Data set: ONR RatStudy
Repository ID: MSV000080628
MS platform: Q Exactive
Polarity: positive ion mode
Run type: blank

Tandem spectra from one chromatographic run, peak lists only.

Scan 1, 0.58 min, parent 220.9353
mass	height
57.0704	4
58.0658	9
90.9768	100
107.0861	2
111.0806	3
119.0492	12
135.0436	2
137.0965	3
153.0913	2
161.0959	6
163.0389	3
165.0910	3
174.9860	4
178.1230	14
193.1599	4
196.9405	3
198.0007	2

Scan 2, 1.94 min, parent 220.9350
mass	height
57.0704	4
58.0656	9
71.0316	2
83.0858	2
84.9600	2
87.0444	2
90.9767	100
107.0857	2
109.1012	2
111.0802	3
119.0494	10
121.0651	3
133.1015	2
137.0958	4
165.0906	3
174.9851	9
175.1479	3
178.1228	15
193.1584	2
198.0009	4

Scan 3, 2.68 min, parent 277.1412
mass	height
55.9349	5
57.0705	7
84.9599	6
157.0499	9
213.9231	51
231.9343	8
235.1692	44
236.1724	7
236.9397	10
277.1408	100

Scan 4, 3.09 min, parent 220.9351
mass	height
57.0704	8
58.0657	4
59.0497	3
90.9767	100
91.0546	2
111.0805	3
119.0493	7
163.0395	3
170.2149	2
174.9850	8
178.1225	9
193.1584	2
197.0123	2
198.0001	3

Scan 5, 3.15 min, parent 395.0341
mass	height
70.9072	2
338.2524	3
342.8725	3
349.0261	6
350.0300	4
352.0147	4
355.0467	22
367.0392	92
368.0405	12
370.0255	3
385.0494	100
386.0520	19
395.0343	4

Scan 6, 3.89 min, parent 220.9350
mass	height
57.0704	2
58.0657	3
84.9599	2
87.0442	3
90.9768	100
95.0854	2
119.0493	7
135.0804	3
137.0964	3
174.9850	11
178.1226	7
181.1232	2

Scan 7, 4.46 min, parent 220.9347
mass	height
57.0705	3
58.0657	4
90.9767	100
111.0804	2
119.0492	3
174.9851	3
178.1235	3
179.1061	2

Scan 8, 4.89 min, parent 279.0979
mass	height
57.0704	25
80.9481	38
90.9766	8
107.9670	4
108.0449	3
115.0382	2
124.0871	4
149.0236	100
150.0270	11
156.0113	3
204.0442	13
213.9219	3
239.0888	9
276.0658	2

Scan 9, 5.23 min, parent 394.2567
mass	height
57.0706	2
59.0497	4
302.2456	5
304.2610	66
305.2637	12
307.7926	3
322.1610	3
394.2570	100

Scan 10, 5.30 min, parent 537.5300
mass	height
73.0473	3
91.0575	4
167.0557	7
230.1287	2
281.2941	34
282.2782	100
283.2824	23
299.0605	24
299.3048	21
300.0623	4
301.0605	3
306.6971	2
537.5348	8

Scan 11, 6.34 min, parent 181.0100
mass	height
57.9354	3
82.0291	2
98.0601	2
98.9614	10
114.9564	2
116.9721	100
117.9797	3
121.0763	2
123.0556	2
125.9723	5
126.0663	4
136.0869	5
139.0868	3
139.0980	5
139.9881	88
140.0820	7
140.9961	17
141.0663	4
164.0822	15

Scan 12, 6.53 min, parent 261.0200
mass	height
107.0604	12
152.9845	13
162.0681	6
170.9963	22
176.0007	71
177.9438	6
178.0975	6
194.0111	100
195.0149	8
197.2407	6
202.0981	9
238.0013	34
244.1200	25
